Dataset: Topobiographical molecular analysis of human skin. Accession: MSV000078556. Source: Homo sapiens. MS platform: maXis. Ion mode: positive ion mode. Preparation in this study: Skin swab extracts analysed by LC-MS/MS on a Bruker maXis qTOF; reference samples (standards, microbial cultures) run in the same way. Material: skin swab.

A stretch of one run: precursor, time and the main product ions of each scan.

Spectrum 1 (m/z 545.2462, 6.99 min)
**++++ [60-100%]** 542.503	541.499	483.334	456.224	451.311	431.765	273.172	271.153	261.101	235.131	227.124	223.124	212.208	203.046	198.041	189.112	157.088	151.032	122.107	107.008
**+++ [25-60%]** 229.133	141.110

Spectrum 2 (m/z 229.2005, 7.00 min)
**++++ [60-100%]** 149.058	103.073
**+++ [25-60%]** 209.156	173.150	159.138	153.126	151.109	131.104	125.094	121.099	89.061
**++ [5-25%]** 200.198	181.945	175.117	167.145	143.105	139.112	133.100	118.128	101.058	97.101	95.084

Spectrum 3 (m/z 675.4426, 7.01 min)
**++++ [60-100%]** 365.134	337.103
**++ [5-25%]** 673.419	672.499	397.736	366.137	360.178	344.156	343.153	332.148	328.302	315.111	311.255	243.090	227.127	199.027	163.073	149.056	137.977
**+ [0-5%]** 451.328	355.309	171.102

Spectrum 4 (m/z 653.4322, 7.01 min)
**++++ [60-100%]** 337.101
**+++ [25-60%]** 338.107
**++ [5-25%]** 365.136	311.250
**+ [0-5%]** 645.440	623.938	593.369	592.965	528.279	489.258	481.195	428.367	422.749	406.664	366.136	339.109	313.212	293.137	264.781	260.024	134.088	133.086

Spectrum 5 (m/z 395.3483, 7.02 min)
**++++ [60-100%]** 377.325	195.121
**+++ [25-60%]** 378.327	133.085
**++ [5-25%]** 393.349	379.331	275.272	271.263	253.193	241.192	213.163	201.167	196.125	177.111	173.130	159.115	147.122	145.099	143.083	131.083	117.091	105.068

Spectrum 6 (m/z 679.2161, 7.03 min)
**++++ [60-100%]** 365.134	337.103
**++ [5-25%]** 677.357	367.142	366.138	339.115	338.110
**+ [0-5%]** 677.416	639.127	408.201	403.223	377.195	350.220	349.238	341.193	211.164	209.129	201.116	197.879	194.052	193.114	125.129

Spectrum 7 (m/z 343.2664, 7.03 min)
**++++ [60-100%]** 163.074
**+++ [25-60%]** 105.032
**++ [5-25%]** 333.187	322.164	301.136	296.284	293.205	261.116	251.235	223.972	219.016	181.154	164.080	153.121	143.105	135.114	128.064	123.032	113.963	111.122	107.042	106.037

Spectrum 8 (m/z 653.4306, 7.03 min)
**++++ [60-100%]** 337.103
**+++ [25-60%]** 365.133
**++ [5-25%]** 651.409	636.430	355.281	350.321	339.113	338.105	311.259	141.108	133.085
**+ [0-5%]** 644.971	427.237	418.085	385.173	312.260	277.214	261.219	223.041	207.133	164.074	121.099

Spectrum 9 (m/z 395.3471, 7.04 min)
**++++ [60-100%]** 377.325	195.121
**+++ [25-60%]** 378.327	159.116	145.099	133.085
**++ [5-25%]** 301.285	289.288	287.272	275.275	255.209	247.240	227.178	213.161	177.110	173.132	147.116	133.101	131.085	117.069	111.116	105.070

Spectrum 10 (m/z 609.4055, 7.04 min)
**++++ [60-100%]** 395.365
**+++ [25-60%]** 396.369
**++ [5-25%]** 603.900	601.920	601.432	600.923	531.378	527.421	447.377	429.378	411.362	394.354	337.108	303.219	267.154	166.087	164.078	163.074	159.118	146.092	133.083	117.070

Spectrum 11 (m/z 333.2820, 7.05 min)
**++++ [60-100%]** 149.058
**+++ [25-60%]** 151.098	105.032
**++ [5-25%]** 331.230	319.088	314.139	269.129	255.241	248.066	216.057	191.180	177.007	152.098	152.009	151.064	150.062	150.042	149.006	146.975	141.091	133.085	113.128

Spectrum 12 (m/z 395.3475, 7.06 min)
**++++ [60-100%]** 195.121	145.099
**+++ [25-60%]** 377.322	255.209	159.114
**++ [5-25%]** 378.326	329.312	241.194	213.164	199.142	173.130	161.131	135.115	133.096	131.084	123.116	119.085	117.068	109.099	107.084	105.066	93.068

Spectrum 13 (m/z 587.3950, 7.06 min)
**++++ [60-100%]** 579.396	578.914	133.082	102.066
**+++ [25-60%]** 585.813	585.345	584.382	554.409	523.278	395.314	375.734	365.148	337.099	332.149	283.164	256.263	253.146	233.078	221.145	147.047	146.089	117.087

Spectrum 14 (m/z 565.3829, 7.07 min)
**++++ [60-100%]** 557.400	556.893	133.084
**+++ [25-60%]** 563.487	560.372	559.374	557.899	124.079	117.089
**++ [5-25%]** 563.349	559.867	547.299	482.417	458.787	383.318	362.227	349.777	333.176	311.251	285.276	151.111	144.080

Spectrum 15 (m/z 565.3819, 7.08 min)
**++++ [60-100%]** 557.397	556.895
**+++ [25-60%]** 559.871	559.380	557.893	133.084	124.077	102.066
**++ [5-25%]** 563.576	563.346	536.900	459.368	428.257	374.760	329.305	261.102	219.121	177.112	167.069	161.121	117.102	111.071

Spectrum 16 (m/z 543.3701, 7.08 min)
**++++ [60-100%]** 534.883
**+++ [25-60%]** 535.386
**++ [5-25%]** 540.447	537.864	537.359	535.883	529.390	526.394	524.363	501.353	447.289	439.271	436.762	339.718	337.101	320.175	277.188	188.099	177.107	163.153	133.085	125.131

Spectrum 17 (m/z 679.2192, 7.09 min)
**++++ [60-100%]** 365.132	337.102
**++ [5-25%]** 677.455	677.347	676.402	558.402	557.393	367.141	366.137	338.107	142.937	121.094
**+ [0-5%]** 627.290	607.250	522.355	349.277	345.277	265.105	265.040	149.065	136.082	98.102

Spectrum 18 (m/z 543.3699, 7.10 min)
**++++ [60-100%]** 534.884
**+++ [25-60%]** 535.888	535.385
**++ [5-25%]** 541.498	541.413	537.870	537.362	536.398	529.350	527.372	491.373	460.335	436.770	355.287	347.168	337.101	261.109	177.111	133.083	125.093	124.084	111.088

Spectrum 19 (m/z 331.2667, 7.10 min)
**++++ [60-100%]** 149.059
**+++ [25-60%]** 314.276	313.271	239.233	105.031
**++ [5-25%]** 298.687	257.245	257.032	221.222	209.114	172.175	151.144	150.062	137.129	111.118	110.101	109.100	96.088	95.087
**+ [0-5%]** 155.180	123.116	94.885

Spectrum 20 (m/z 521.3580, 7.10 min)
**++++ [60-100%]** 512.868
**+++ [25-60%]** 513.874	513.373
**++ [5-25%]** 516.342	515.851	515.346	514.365	505.351	495.899	437.826	425.328	425.227	414.757	372.287	337.033	318.200	285.272	245.072	227.161	133.084	123.045	102.068

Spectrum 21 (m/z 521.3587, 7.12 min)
**++++ [60-100%]** 513.371	512.868
**+++ [25-60%]** 513.872
**++ [5-25%]** 516.359	515.852	515.349	421.236	415.252	414.760	406.250	365.127	285.278	189.163	177.111	133.085	102.068
**+ [0-5%]** 504.217	393.793	351.672	331.210	230.155	199.118

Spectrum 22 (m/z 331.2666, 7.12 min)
**++++ [60-100%]** 149.057
**+++ [25-60%]** 313.271	150.060	105.032
**++ [5-25%]** 329.210	314.278	313.026	311.136	270.159	263.227	240.237	239.235	221.219	166.163	151.098	151.064	139.145	137.133	109.098	106.038	97.102	95.086

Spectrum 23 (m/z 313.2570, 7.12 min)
**++++ [60-100%]** 149.058
**+++ [25-60%]** 311.252	105.034
**++ [5-25%]** 311.185	275.251	271.225	271.153	257.254	253.215	239.240	237.215	221.189	212.918	209.121	178.111	169.129	163.148	160.951	150.078	150.061	123.115	97.061

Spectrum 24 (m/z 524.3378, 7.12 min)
**++++ [60-100%]** 521.885	521.381	512.869
**+++ [25-60%]** 522.385	515.350	513.371
**++ [5-25%]** 522.217	521.208	516.338	514.387	513.871	491.353	483.249	414.764	299.086	255.233	221.134	211.132	188.097	177.108	146.091	105.066

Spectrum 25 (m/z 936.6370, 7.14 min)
**++++ [60-100%]** 919.650	395.364
**+++ [25-60%]** 921.669	920.661	840.561	839.574	799.140	681.500	661.403	645.359	637.549	285.277	177.109	161.133	153.087	141.108	139.074	138.084	133.087	121.105	117.089	91.050

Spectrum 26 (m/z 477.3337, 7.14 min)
**++++ [60-100%]** 468.844
**+++ [25-60%]** 471.321	469.344
**++ [5-25%]** 475.300	472.318	471.827	470.344	469.844	460.837	460.342	441.317	373.213	370.734	363.227	362.221	353.220	333.189	254.140	241.155	221.133	177.086	133.081

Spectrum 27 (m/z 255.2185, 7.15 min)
**++++ [60-100%]** 237.219	219.209	135.113
**+++ [25-60%]** 167.142	163.147	153.126	149.131	139.112	125.095	121.100	109.100	107.085
**++ [5-25%]** 220.212	181.156	177.161	171.141	139.143	125.131	111.115	111.078	97.062	95.084

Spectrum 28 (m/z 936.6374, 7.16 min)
**++++ [60-100%]** 396.362	395.363
**+++ [25-60%]** 921.661	920.655	919.641	803.395	757.379	717.638	681.515	678.446	436.271	347.254	327.288	273.164	250.170	199.150	162.098	142.940	131.086	125.131	117.091	117.068

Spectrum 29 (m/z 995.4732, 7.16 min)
**++++ [60-100%]** 377.193	273.169	177.090
**+++ [25-60%]** 978.520	977.516	777.408	601.324	577.295	474.269	473.273	401.214	201.112	129.053
**++ [5-25%]** 801.426	778.407	673.380	603.329	602.328	255.159	111.043	105.032	101.058

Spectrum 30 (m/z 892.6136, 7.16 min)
**++++ [60-100%]** 875.627
**+++ [25-60%]** 876.634
**++ [5-25%]** 890.534	877.641	733.302	693.641	615.424	612.509	579.181	529.310	365.112	334.676	285.279	238.061	223.151	221.129	208.121	181.095	157.083	133.084	125.095	109.098

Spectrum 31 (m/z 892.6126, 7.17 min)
**++++ [60-100%]** 875.628
**+++ [25-60%]** 876.638
**++ [5-25%]** 889.518	799.370	654.818	635.316	619.546	581.312	563.405	561.335	441.265	405.212	353.214	289.174	285.282	221.132	186.098	177.109	134.086	133.084	119.079	117.090

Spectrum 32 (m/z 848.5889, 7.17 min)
**++++ [60-100%]** 831.604	133.085
**+++ [25-60%]** 833.625	832.609	221.143	117.085
**++ [5-25%]** 614.494	531.370	483.317	442.263	438.305	371.250	365.146	329.306	311.171	285.280	249.171	241.243	239.139	155.103	121.061	107.073

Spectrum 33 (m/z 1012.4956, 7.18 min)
**++++ [60-100%]** 201.109	177.089
**+++ [25-60%]** 745.349	441.197	401.217	396.374	273.171	255.156	148.119	105.029
**++ [5-25%]** 978.507	896.480	895.463	577.302	545.364	473.277	423.203	341.310	274.186	251.141	184.099	178.098

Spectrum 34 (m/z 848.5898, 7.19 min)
**++++ [60-100%]** 831.602
**+++ [25-60%]** 832.610	329.301	133.084
**++ [5-25%]** 846.582	845.517	833.609	743.567	485.291	428.215	427.207	397.242	373.326	309.191	285.275	265.163	263.152	241.253	221.132	177.111	175.091	117.089

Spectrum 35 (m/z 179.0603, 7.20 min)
**++++ [60-100%]** 161.058
**++ [5-25%]** 163.063	162.064	137.055	134.068	133.063	132.056	125.060	118.039	89.038
**+ [0-5%]** 177.090	174.048	163.147	136.115	97.100	93.026	90.045

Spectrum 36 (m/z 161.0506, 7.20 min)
**++++ [60-100%]** 133.064	105.033
**+++ [25-60%]** 134.070	118.041
**++ [5-25%]** 135.080	119.042	107.090	106.038	104.058	102.045	93.068	92.022	90.044

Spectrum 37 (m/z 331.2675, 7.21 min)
**++++ [60-100%]** 313.271	239.235
**+++ [25-60%]** 149.058
**++ [5-25%]** 314.276	275.257	257.245	240.236	221.224	165.163	151.146	123.115	109.100	105.032	97.098	95.084
**+ [0-5%]** 315.277	258.247	169.199	150.062	137.130	127.145	125.131

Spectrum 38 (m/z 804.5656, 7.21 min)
**++++ [60-100%]** 788.581	787.580	547.406
**+++ [25-60%]** 471.233	353.264	329.308	311.185	293.179	285.273
**++ [5-25%]** 548.405	473.243	371.221	330.197	329.195	313.273	312.188	309.197	241.246	221.135	177.109	134.088	133.085

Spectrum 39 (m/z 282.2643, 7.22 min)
**++++ [60-100%]** 265.251	247.239	243.231
**+++ [25-60%]** 266.253	261.241	135.115	128.106	121.099
**++ [5-25%]** 226.216	209.189	184.168	177.161	163.146	156.134	151.148	149.129	139.110	114.090	111.115	111.078	109.100	95.085

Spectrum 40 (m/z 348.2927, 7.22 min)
**++++ [60-100%]** 313.272	239.235
**++ [5-25%]** 331.282	315.274	314.278	257.242	240.239	221.224	219.216	139.147	137.131	124.119	123.116	121.064	109.101	95.081
**+ [0-5%]** 301.208	275.245	231.142	146.099	131.071	119.081

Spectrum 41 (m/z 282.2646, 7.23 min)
**++++ [60-100%]** 265.250	243.231
**+++ [25-60%]** 261.240	247.240
**++ [5-25%]** 226.218	205.193	177.162	167.143	163.145	156.135	153.125	151.147	149.132	142.121	137.130	135.116	125.094	123.116	121.099	114.090	111.115	109.099

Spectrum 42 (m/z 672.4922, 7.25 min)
**++++ [60-100%]** 655.501
**+++ [25-60%]** 656.506	285.278
**++ [5-25%]** 657.510	611.482	551.455	523.748	459.280	365.139	343.157	338.115	329.307	309.181	265.161	221.138	210.119	201.108	177.113	163.074	149.059	134.093	133.085

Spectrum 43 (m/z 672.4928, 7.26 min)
**++++ [60-100%]** 655.498
**+++ [25-60%]** 656.503
**++ [5-25%]** 657.505	459.276	353.219	329.304	309.191	286.279	285.277	265.162	221.138	197.225	177.111	133.084
**+ [0-5%]** 611.471	567.441	415.257	343.153	337.100	327.198	163.075	161.116

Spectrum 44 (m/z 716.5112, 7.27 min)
**++++ [60-100%]** 701.533	700.525	699.527	133.085
**+++ [25-60%]** 714.400	713.444	577.303	377.196	329.301	285.276	219.125	177.090
**++ [5-25%]** 713.897	710.568	445.322	310.054	309.189	291.217	257.039	222.140	117.070	111.119

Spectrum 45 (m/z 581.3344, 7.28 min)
**++++ [60-100%]** 567.454	539.240	513.921	436.746	409.263	371.227	365.143	329.326	301.713	284.809	270.283	242.917	227.068	189.110	144.976	133.082	129.055	101.064
**+++ [25-60%]** 284.056	247.240	193.084	123.041

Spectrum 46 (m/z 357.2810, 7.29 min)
**++++ [60-100%]** 163.074
**+++ [25-60%]** 105.032
**++ [5-25%]** 355.271	339.285	339.235	333.291	311.186	293.044	291.050	266.251	265.251	247.240	191.171	149.130	123.116	121.098	111.078	95.087	93.066
**+ [0-5%]** 153.124	135.114	132.104

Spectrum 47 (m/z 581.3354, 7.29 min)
**++++ [60-100%]** 567.445
**++ [5-25%]** 579.379	568.443	371.227	330.298	329.302	327.199	285.279	283.176	265.159	241.252	221.140	197.224	177.109	133.084
**+ [0-5%]** 563.335	449.202	418.362	411.808	227.137	134.111	111.126

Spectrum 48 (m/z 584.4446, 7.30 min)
**++++ [60-100%]** 567.445
**+++ [25-60%]** 568.449
**++ [5-25%]** 582.366	581.361	371.225	329.302	285.276	221.138	177.111	133.084
**+ [0-5%]** 569.453	523.411	372.232	330.308	327.201	309.189	286.280	265.162	197.226	178.113	161.113	117.089

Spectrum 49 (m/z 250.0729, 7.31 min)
**++++ [60-100%]** 232.074
**++ [5-25%]** 233.076	204.078	203.071	202.063	178.075	177.066	176.060	105.031
**+ [0-5%]** 234.079	220.075	205.081	201.055	183.081	182.098	179.064	175.043	169.063	152.062	151.053	129.033	104.049

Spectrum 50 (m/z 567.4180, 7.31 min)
**++++ [60-100%]** 371.229	177.109	133.085
**+++ [25-60%]** 329.305	285.277	241.250	221.137	197.223
**++ [5-25%]** 523.412	465.323	435.363	417.354	350.715	327.200	324.749	269.244	265.164	250.088	178.114	125.136	117.089	113.130

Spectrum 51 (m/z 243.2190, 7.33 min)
**++++ [60-100%]** 159.138	145.121	131.106	117.089	103.075
**+++ [25-60%]** 224.213	223.203	205.194	204.077	153.126	149.131	135.117	125.095	122.104	121.098	118.074	115.962	111.079	109.100	107.083	97.096	95.084

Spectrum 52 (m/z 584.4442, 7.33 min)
**++++ [60-100%]** 581.364	567.445
**+++ [25-60%]** 582.368	568.444	133.086
**++ [5-25%]** 581.505	569.454	395.761	371.219	330.309	329.305	288.161	286.273	285.277	270.146	241.248	221.137	204.079	177.112	141.113	125.129	121.099

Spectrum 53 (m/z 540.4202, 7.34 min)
**++++ [60-100%]** 523.419
**+++ [25-60%]** 524.422
**++ [5-25%]** 525.424	329.305	327.199	285.278	221.136	177.110	133.084
**+ [0-5%]** 479.392	435.367	330.308	328.203	309.185	283.174	265.161	241.251	239.146	197.226	134.089	127.148	117.090

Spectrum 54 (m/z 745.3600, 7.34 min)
**++++ [60-100%]** 384.191
**+++ [25-60%]** 402.200	385.195
**++ [5-25%]** 548.302	484.397	479.322	473.266	465.225	438.254	429.250	403.267	401.174	390.191	387.275	386.196	380.280	341.241	337.106	313.167	297.212	232.072	123.040

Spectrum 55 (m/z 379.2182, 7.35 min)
**++++ [60-100%]** 250.084
**+++ [25-60%]** 232.075
**++ [5-25%]** 377.298	354.187	337.164	334.161	319.193	275.255	251.087	233.079	218.201	207.082	205.100	205.074	204.080	203.071	179.082	176.057	169.038	149.052	113.139	94.074

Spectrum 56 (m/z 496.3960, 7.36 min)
**++++ [60-100%]** 479.393
**+++ [25-60%]** 480.395
**++ [5-25%]** 285.276	283.173	177.110	133.084
**+ [0-5%]** 481.398	435.364	391.340	330.308	329.302	286.280	284.178	265.162	241.250	239.147	221.137	197.224	178.113	161.116	141.163	117.090

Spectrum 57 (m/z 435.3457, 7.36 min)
**++++ [60-100%]** 285.273	239.145	133.084
**++ [5-25%]** 433.208	400.324	391.336	343.193	295.268	265.141	247.168	240.150	233.154	221.145	215.137	197.225	177.109	155.178	151.095	125.130	117.089	117.068	111.078

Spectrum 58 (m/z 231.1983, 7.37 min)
**++++ [60-100%]** 161.132	149.126	135.113
**+++ [25-60%]** 203.081	190.166	187.143	177.162	175.146	169.100	163.143	162.130	159.118	151.137	147.116	137.132	133.099	121.101	109.099	107.081	105.073	96.092	95.085

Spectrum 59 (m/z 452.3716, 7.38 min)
**++++ [60-100%]** 435.367
**+++ [25-60%]** 239.147
**++ [5-25%]** 436.370	285.276	177.112	133.084
**+ [0-5%]** 437.371	413.373	391.336	329.305	286.279	241.251	240.151	222.139	221.136	197.225	195.121	178.115	151.095	134.087	127.149	111.115

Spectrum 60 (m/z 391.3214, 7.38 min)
**++++ [60-100%]** 195.121	133.084
**+++ [25-60%]** 251.045	177.109
**++ [5-25%]** 352.288	351.247	325.215	295.265	286.284	285.273	252.051	197.230	196.126	177.141	155.179	151.098	139.147	134.088	127.145	117.087	111.118	107.068

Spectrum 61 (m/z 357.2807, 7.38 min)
**++++ [60-100%]** 265.250	163.073
**+++ [25-60%]** 247.241	105.031
**++ [5-25%]** 341.292	340.290	339.286	305.182	293.040	292.052	291.045	266.249	249.247	218.078	177.171	163.145	136.124	135.114	127.152	121.100	109.099	95.087

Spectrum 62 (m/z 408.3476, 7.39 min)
**++++ [60-100%]** 391.340
**+++ [25-60%]** 392.344	195.121
**++ [5-25%]** 285.280	251.046	177.111	133.085
**+ [0-5%]** 393.343	365.130	347.307	329.304	303.281	252.048	241.252	197.224	196.125	178.111	152.058	151.096	141.164	127.147	107.069

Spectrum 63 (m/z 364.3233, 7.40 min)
**++++ [60-100%]** 347.313	151.095
**++ [5-25%]** 348.316	285.280	152.098	133.085
**+ [0-5%]** 349.322	333.194	277.141	250.077	243.094	241.248	208.999	197.225	163.078	153.099	141.161	134.088	128.154	127.148	113.129	107.069
